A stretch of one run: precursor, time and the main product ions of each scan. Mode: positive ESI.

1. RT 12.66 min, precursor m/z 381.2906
| m/z | rel. int. |
|---|---|
| 185.007 | 100 |
| 170.991 | 68 |
| 189.003 | 62 |
| 174.986 | 62 |
| 130.998 | 50 |
| 199.020 | 48 |
| 181.048 | 40 |
| 203.016 | 39 |
| 142.996 | 38 |
| 176.982 | 36 |
| 187.003 | 34 |
| 155.014 | 34 |
| 153.017 | 33 |
| 198.996 | 32 |
| 184.984 | 28 |
| 167.034 | 28 |
| 157.012 | 28 |
| 213.036 | 25 |
| 172.987 | 24 |
| 171.028 | 21 |
| 156.977 | 21 |
| 337.158 | 20 |

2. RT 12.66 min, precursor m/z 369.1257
| m/z | rel. int. |
|---|---|
| 177.051 | 100 |
| 145.025 | 90 |
| 161.057 | 31 |
| 327.223 | 27 |
| 285.108 | 26 |
| 146.031 | 25 |
| 253.083 | 23 |
| 221.052 | 20 |
| 183.181 | 17 |
| 117.032 | 16 |
| 225.088 | 16 |
| 254.085 | 14 |
| 178.055 | 14 |
| 350.157 | 14 |
| 149.054 | 13 |
| 201.164 | 13 |
| 119.049 | 12 |
| 185.061 | 12 |
| 152.043 | 12 |
| 136.050 | 12 |
| 327.137 | 11 |
| 265.196 | 10 |

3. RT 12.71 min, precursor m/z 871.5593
| m/z | rel. int. |
|---|---|
| 871.558 | 100 |
| 593.264 | 71 |
| 533.245 | 34 |
| 594.266 | 32 |
| 592.256 | 29 |
| 534.250 | 11 |
| 595.269 | 9 |
| 465.277 | 4 |
| 562.232 | 3 |
| 869.120 | 3 |
| 460.213 | 3 |
| 333.212 | 3 |
| 486.162 | 3 |
| 552.196 | 3 |
| 587.499 | 3 |
| 387.436 | 3 |
| 536.259 | 3 |
| 571.283 | 2 |
| 593.750 | 2 |
| 753.305 | 2 |
| 595.384 | 2 |
| 772.310 | 2 |

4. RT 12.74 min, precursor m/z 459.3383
| m/z | rel. int. |
|---|---|
| 165.088 | 100 |
| 166.091 | 20 |
| 149.092 | 13 |
| 177.088 | 12 |
| 191.103 | 12 |
| 205.118 | 9 |
| 109.100 | 9 |
| 189.082 | 8 |
| 189.117 | 7 |
| 164.077 | 7 |
| 413.342 | 7 |
| 203.103 | 7 |
| 215.132 | 7 |
| 217.120 | 6 |
| 153.086 | 6 |
| 163.113 | 6 |
| 190.092 | 6 |
| 204.111 | 6 |
| 457.352 | 6 |
| 137.093 | 6 |
| 173.093 | 5 |
| 415.350 | 5 |

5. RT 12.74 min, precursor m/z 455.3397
| m/z | rel. int. |
|---|---|
| 455.338 | 100 |
| 165.085 | 68 |
| 184.072 | 41 |
| 305.278 | 39 |
| 172.049 | 35 |
| 140.066 | 29 |
| 408.213 | 28 |
| 105.067 | 28 |
| 183.991 | 27 |
| 238.113 | 24 |
| 414.316 | 24 |
| 120.105 | 23 |
| 142.051 | 23 |
| 189.086 | 23 |
| 277.176 | 23 |
| 198.993 | 22 |
| 139.037 | 22 |
| 325.134 | 22 |
| 225.883 | 21 |
| 227.088 | 21 |
| 243.871 | 21 |
| 257.938 | 21 |

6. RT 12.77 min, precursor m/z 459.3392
| m/z | rel. int. |
|---|---|
| 165.087 | 100 |
| 231.143 | 21 |
| 205.126 | 17 |
| 191.102 | 15 |
| 203.108 | 13 |
| 213.040 | 13 |
| 109.099 | 12 |
| 203.139 | 12 |
| 153.018 | 11 |
| 289.079 | 11 |
| 166.091 | 9 |
| 95.082 | 9 |
| 357.699 | 9 |
| 392.208 | 9 |
| 229.130 | 9 |
| 197.052 | 9 |
| 97.068 | 8 |
| 419.258 | 8 |
| 167.086 | 8 |
| 229.049 | 8 |
| 271.232 | 8 |
| 151.140 | 8 |

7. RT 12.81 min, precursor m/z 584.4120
| m/z | rel. int. |
|---|---|
| 109.100 | 100 |
| 145.098 | 46 |
| 265.184 | 31 |
| 125.095 | 30 |
| 173.127 | 29 |
| 361.241 | 24 |
| 121.099 | 23 |
| 172.115 | 21 |
| 183.111 | 21 |
| 221.143 | 21 |
| 135.082 | 20 |
| 133.098 | 18 |
| 127.107 | 18 |
| 287.206 | 17 |
| 281.180 | 17 |
| 217.155 | 17 |
| 221.151 | 17 |
| 279.202 | 17 |
| 165.094 | 15 |
| 210.125 | 15 |
| 161.128 | 15 |
| 196.123 | 15 |

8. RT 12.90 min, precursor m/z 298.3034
| m/z | rel. int. |
|---|---|
| 298.305 | 100 |
| 102.090 | 17 |
| 117.957 | 17 |
| 115.959 | 14 |
| 215.887 | 13 |
| 233.899 | 13 |
| 217.878 | 11 |
| 163.148 | 10 |
| 109.096 | 9 |
| 185.870 | 9 |
| 103.094 | 8 |
| 118.986 | 8 |
| 170.095 | 8 |
| 116.102 | 8 |
| 188.118 | 8 |
| 191.115 | 8 |
| 202.869 | 8 |
| 173.053 | 7 |
| 256.258 | 7 |
| 235.879 | 7 |
| 126.087 | 7 |
| 140.984 | 7 |

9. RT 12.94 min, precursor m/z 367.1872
| m/z | rel. int. |
|---|---|
| 177.051 | 100 |
| 145.025 | 44 |
| 327.221 | 33 |
| 176.985 | 31 |
| 172.988 | 26 |
| 156.981 | 22 |
| 199.024 | 22 |
| 169.010 | 21 |
| 117.035 | 20 |
| 189.004 | 20 |
| 185.008 | 19 |
| 161.059 | 19 |
| 200.993 | 19 |
| 285.103 | 19 |
| 170.992 | 18 |
| 221.052 | 17 |
| 171.028 | 16 |
| 199.001 | 16 |
| 134.032 | 16 |
| 203.017 | 16 |
| 177.018 | 16 |
| 146.037 | 16 |

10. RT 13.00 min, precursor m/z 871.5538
| m/z | rel. int. |
|---|---|
| 871.559 | 100 |
| 593.264 | 77 |
| 592.260 | 63 |
| 533.242 | 35 |
| 594.270 | 30 |
| 534.247 | 27 |
| 595.277 | 12 |
| 593.392 | 6 |
| 592.181 | 5 |
| 520.230 | 5 |
| 561.227 | 5 |
| 593.351 | 5 |
| 494.954 | 4 |
| 535.242 | 4 |
| 596.266 | 4 |
| 511.964 | 4 |
| 464.289 | 4 |
| 306.112 | 4 |
| 465.768 | 4 |
| 208.067 | 4 |
| 536.603 | 4 |
| 427.167 | 3 |

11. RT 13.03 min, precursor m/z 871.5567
| m/z | rel. int. |
|---|---|
| 871.554 | 100 |
| 593.263 | 68 |
| 533.243 | 42 |
| 592.254 | 41 |
| 594.267 | 33 |
| 534.248 | 16 |
| 595.268 | 9 |
| 194.995 | 5 |
| 535.259 | 5 |
| 464.271 | 5 |
| 465.289 | 4 |
| 592.363 | 4 |
| 495.998 | 4 |
| 594.418 | 4 |
| 318.207 | 4 |
| 489.705 | 3 |
| 490.969 | 3 |
| 565.270 | 3 |
| 135.099 | 3 |
| 190.113 | 3 |
| 271.048 | 3 |
| 286.075 | 3 |

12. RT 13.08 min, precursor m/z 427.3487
| m/z | rel. int. |
|---|---|
| 165.087 | 100 |
| 166.086 | 16 |
| 137.089 | 13 |
| 385.309 | 12 |
| 191.000 | 12 |
| 205.125 | 12 |
| 170.992 | 9 |
| 53.985 | 9 |
| 167.135 | 9 |
| 98.967 | 9 |
| 152.079 | 8 |
| 253.067 | 8 |
| 148.951 | 8 |
| 178.020 | 8 |
| 200.995 | 8 |
| 136.989 | 8 |
| 187.113 | 8 |
| 231.051 | 8 |
| 259.133 | 7 |
| 294.798 | 7 |
| 179.108 | 7 |
| 122.076 | 7 |

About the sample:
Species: Homo sapiens
Instrument: maXis
Study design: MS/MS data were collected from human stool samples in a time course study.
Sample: method: maXis instrument, MS/MS; material: stool
Study: Human Stool Study from Human Stool
